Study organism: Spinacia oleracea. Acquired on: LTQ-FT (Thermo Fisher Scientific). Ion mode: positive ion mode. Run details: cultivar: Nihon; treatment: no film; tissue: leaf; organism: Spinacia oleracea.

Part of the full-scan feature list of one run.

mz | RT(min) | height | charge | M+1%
691.032 | 30.83 | 1.5e4 | - | -
541.616 | 30.83 | 8.3e3 | - | -
304.640 | 30.83 | 8.2e3 | - | -
683.162 | 30.86 | 3.3e4 | 1 | 36
691.003 | 30.86 | 1.6e4 | - | -
552.808 | 30.86 | 1.5e4 | - | -
394.866 | 30.86 | 1.0e4 | - | -
502.554 | 30.86 | 9.3e3 | - | -
460.676 | 30.86 | 8.3e3 | - | -
469.354 | 30.89 | 2.5e4 | - | -
551.353 | 30.92 | 1.5e4 | - | -
308.001 | 30.92 | 1.1e4 | - | -
541.282 | 30.95 | 2.3e4 | - | -
304.640 | 30.95 | 8.3e3 | - | -
350.117 | 30.98 | 2.9e4 | - | -
615.405 | 30.98 | 8.3e3 | - | -
309.998 | 31.01 | 1.1e4 | - | -
789.761 | 31.01 | 8.6e3 | - | -
394.879 | 31.04 | 1.2e4 | - | -
425.253 | 31.04 | 9.6e3 | - | -
614.259 | 31.07 | 1.7e4 | - | -
394.884 | 31.07 | 1.1e4 | - | -
381.036 | 31.10 | 1.1e4 | - | -
308.001 | 31.10 | 1.1e4 | - | -
819.417 | 31.13 | 1.0e4 | - | -
236.184 | 31.16 | 2.3e4 | - | -
653.152 | 31.16 | 2.1e4 | 1 | 35
502.553 | 31.22 | 1.0e4 | - | -
552.793 | 31.22 | 1.0e4 | - | -
425.239 | 31.22 | 9.1e3 | - | -
1381.977 | 31.25 | 1.2e4 | - | -
827.962 | 31.25 | 8.5e3 | 3 | 79
460.673 | 31.25 | 8.5e3 | - | -
394.865 | 31.25 | 8.2e3 | - | -
691.001 | 31.28 | 2.2e4 | - | -
614.224 | 31.28 | 2.1e4 | - | -
789.708 | 31.28 | 1.8e4 | - | -
425.233 | 31.28 | 1.5e4 | - | -
394.860 | 31.28 | 1.4e4 | - | -
460.669 | 31.28 | 1.3e4 | - | -
502.547 | 31.28 | 1.3e4 | - | -
308.001 | 31.28 | 1.1e4 | - | -
994.159 | 31.28 | 1.1e4 | - | -
368.537 | 31.28 | 8.6e3 | - | -
1240.946 | 31.31 | 2.2e4 | 2 | 89
827.633 | 31.31 | 1.5e4 | 3 | 88
552.817 | 31.31 | 1.3e4 | - | -
827.464 | 31.31 | 1.2e4 | 3 | 108
502.565 | 31.31 | 9.5e3 | - | -
539.602 | 31.31 | 8.4e3 | - | -
378.030 | 31.31 | 8.1e3 | - | -
1240.695 | 31.34 | 1.7e4 | 2 | 131
309.998 | 31.34 | 1.3e4 | - | -
614.235 | 31.37 | 2.0e4 | - | -
691.008 | 31.37 | 1.9e4 | - | -
552.810 | 31.37 | 1.6e4 | - | -
789.721 | 31.37 | 1.6e4 | - | -
425.243 | 31.37 | 1.3e4 | - | -
502.558 | 31.37 | 1.2e4 | - | -
921.340 | 31.37 | 1.2e4 | - | -
394.868 | 31.37 | 1.2e4 | - | -
460.677 | 31.37 | 1.1e4 | - | -
645.276 | 31.37 | 1.0e4 | - | -
368.543 | 31.37 | 8.1e3 | - | -
661.288 | 31.39 | 2.8e4 | 1 | 41
236.184 | 31.39 | 2.6e4 | - | -
552.831 | 31.42 | 1.8e4 | - | -
502.572 | 31.42 | 1.3e4 | - | -
425.257 | 31.42 | 1.1e4 | - | -
394.881 | 31.42 | 1.1e4 | - | -
691.035 | 31.45 | 2.1e4 | - | -
614.255 | 31.45 | 1.9e4 | - | -
789.751 | 31.45 | 1.7e4 | - | -
502.550 | 31.51 | 9.4e3 | - | -
789.733 | 31.51 | 9.2e3 | - | -
425.239 | 31.51 | 8.4e3 | - | -
614.262 | 31.57 | 1.7e4 | - | -
1382.033 | 31.57 | 1.0e4 | - | -
691.041 | 31.60 | 1.8e4 | - | -
552.836 | 31.60 | 1.5e4 | - | -
394.885 | 31.60 | 1.1e4 | - | -
502.579 | 31.60 | 1.0e4 | - | -
614.279 | 31.66 | 1.4e4 | - | -
789.782 | 31.66 | 1.2e4 | - | -
552.853 | 31.66 | 1.1e4 | - | -
425.276 | 31.66 | 8.2e3 | - | -
691.063 | 31.69 | 1.4e4 | - | -
502.593 | 31.69 | 8.7e3 | - | -
394.897 | 31.69 | 8.5e3 | - | -
552.848 | 31.73 | 1.2e4 | - | -
541.615 | 31.73 | 1.0e4 | - | -
394.906 | 31.73 | 8.4e3 | - | -
729.278 | 31.73 | 8.2e3 | - | -
425.283 | 31.73 | 8.2e3 | - | -
747.289 | 31.76 | 1.8e4 | 1 | 34
614.269 | 31.76 | 1.4e4 | - | -
350.117 | 31.82 | 2.5e4 | - | -
691.046 | 31.82 | 1.5e4 | - | -
381.036 | 31.82 | 1.3e4 | - | -
309.998 | 31.82 | 1.1e4 | - | -
810.387 | 31.85 | 1.7e4 | 2 | 79
614.237 | 31.94 | 1.4e4 | - | -
394.870 | 31.94 | 8.4e3 | - | -
460.680 | 31.94 | 8.0e3 | - | -
502.558 | 31.94 | 7.9e3 | - | -
522.356 | 32.00 | 8.6e3 | - | -
1105.624 | 32.03 | 1.0e4 | - | -
425.253 | 32.03 | 9.7e3 | - | -
921.350 | 32.03 | 9.5e3 | - | -
691.014 | 32.06 | 1.7e4 | - | -
309.998 | 32.06 | 1.5e4 | - | -
552.824 | 32.06 | 1.4e4 | - | -
713.172 | 32.06 | 1.2e4 | - | -
552.816 | 32.06 | 1.1e4 | - | -
1105.606 | 32.06 | 1.1e4 | - | -
394.875 | 32.06 | 1.0e4 | - | -
304.640 | 32.06 | 8.4e3 | 2 | 38
394.867 | 32.12 | 8.2e3 | - | -
803.862 | 32.19 | 2.8e4 | - | -
789.731 | 32.19 | 1.3e4 | - | -
394.879 | 32.19 | 1.1e4 | - | -
1339.436 | 32.19 | 9.9e3 | - | -
460.688 | 32.19 | 9.3e3 | - | -
804.062 | 32.22 | 1.9e4 | - | -
691.024 | 32.22 | 1.7e4 | - | -
308.001 | 32.22 | 1.3e4 | - | -
1004.028 | 32.22 | 1.1e4 | 2 | 101
803.461 | 32.25 | 3.2e4 | 1 | 23
541.282 | 32.25 | 2.4e4 | - | -
350.117 | 32.28 | 2.8e4 | - | -
803.259 | 32.28 | 1.7e4 | 1 | 57
552.836 | 32.28 | 1.6e4 | - | -
502.579 | 32.28 | 1.1e4 | - | -
425.260 | 32.28 | 1.1e4 | - | -
460.698 | 32.28 | 1.1e4 | - | -
368.558 | 32.28 | 8.2e3 | - | -
1381.993 | 32.31 | 1.1e4 | - | -
502.567 | 32.31 | 9.9e3 | - | -
236.184 | 32.34 | 2.4e4 | - | -
425.248 | 32.34 | 8.8e3 | - | -
927.461 | 32.41 | 3.1e4 | 1 | 60
795.418 | 32.41 | 2.5e4 | 1 | 39
944.488 | 32.41 | 1.8e4 | 1 | 47
663.376 | 32.41 | 1.1e4 | - | -
1382.046 | 32.44 | 1.1e4 | - | -
552.850 | 32.44 | 9.6e3 | - | -
614.265 | 32.47 | 1.8e4 | - | -
691.045 | 32.47 | 1.8e4 | - | -
552.841 | 32.47 | 1.5e4 | - | -
789.763 | 32.47 | 1.5e4 | - | -
460.703 | 32.47 | 1.1e4 | - | -
394.890 | 32.47 | 1.1e4 | - | -
921.389 | 32.47 | 1.1e4 | - | -
425.264 | 32.47 | 9.6e3 | - | -
614.256 | 32.54 | 1.5e4 | - | -
552.828 | 32.54 | 1.3e4 | - | -
1003.824 | 32.54 | 1.3e4 | - | -
394.881 | 32.54 | 1.1e4 | - | -
691.022 | 32.57 | 1.7e4 | - | -
614.245 | 32.57 | 1.5e4 | - | -
789.747 | 32.57 | 1.4e4 | - | -
552.822 | 32.57 | 1.4e4 | - | -
921.365 | 32.57 | 1.0e4 | - | -
502.567 | 32.57 | 9.8e3 | - | -
394.877 | 32.57 | 9.4e3 | - | -
425.251 | 32.57 | 8.2e3 | - | -
691.038 | 32.60 | 1.7e4 | - | -
405.207 | 32.60 | 9.8e3 | - | -
1105.629 | 32.60 | 9.6e3 | - | -
394.886 | 32.63 | 1.3e4 | - | -
1141.660 | 32.63 | 9.0e3 | - | -
812.418 | 32.66 | 1.3e4 | - | -
541.282 | 32.69 | 3.1e4 | - | -
394.897 | 32.69 | 1.0e4 | - | -
308.001 | 32.74 | 1.2e4 | - | -
460.706 | 32.77 | 8.5e3 | - | -
797.434 | 32.80 | 2.5e4 | 1 | 39
309.998 | 32.80 | 1.4e4 | - | -
691.069 | 32.86 | 1.7e4 | - | -
789.783 | 32.86 | 1.4e4 | - | -
394.903 | 32.86 | 8.8e3 | - | -
523.360 | 32.89 | 1.3e4 | - | -
1105.663 | 32.89 | 9.0e3 | - | -
350.117 | 32.92 | 2.7e4 | - | -
691.060 | 33.02 | 1.9e4 | - | -
614.280 | 33.02 | 1.8e4 | - | -
552.855 | 33.02 | 1.6e4 | - | -
460.714 | 33.02 | 1.1e4 | - | -
236.184 | 33.05 | 2.3e4 | - | -
691.079 | 33.05 | 1.5e4 | - | -
487.291 | 33.05 | 1.3e4 | - | -
469.280 | 33.05 | 1.1e4 | - | -
1257.621 | 33.05 | 9.7e3 | 1 | 42
1105.705 | 33.05 | 8.9e3 | - | -
1135.091 | 33.08 | 9.3e3 | - | -
382.030 | 33.08 | 8.3e3 | - | -
667.131 | 33.11 | 1.2e4 | 1 | 51
394.882 | 33.11 | 1.1e4 | - | -
502.573 | 33.11 | 1.1e4 | - | -
507.273 | 33.14 | 1.9e4 | 1 | 25
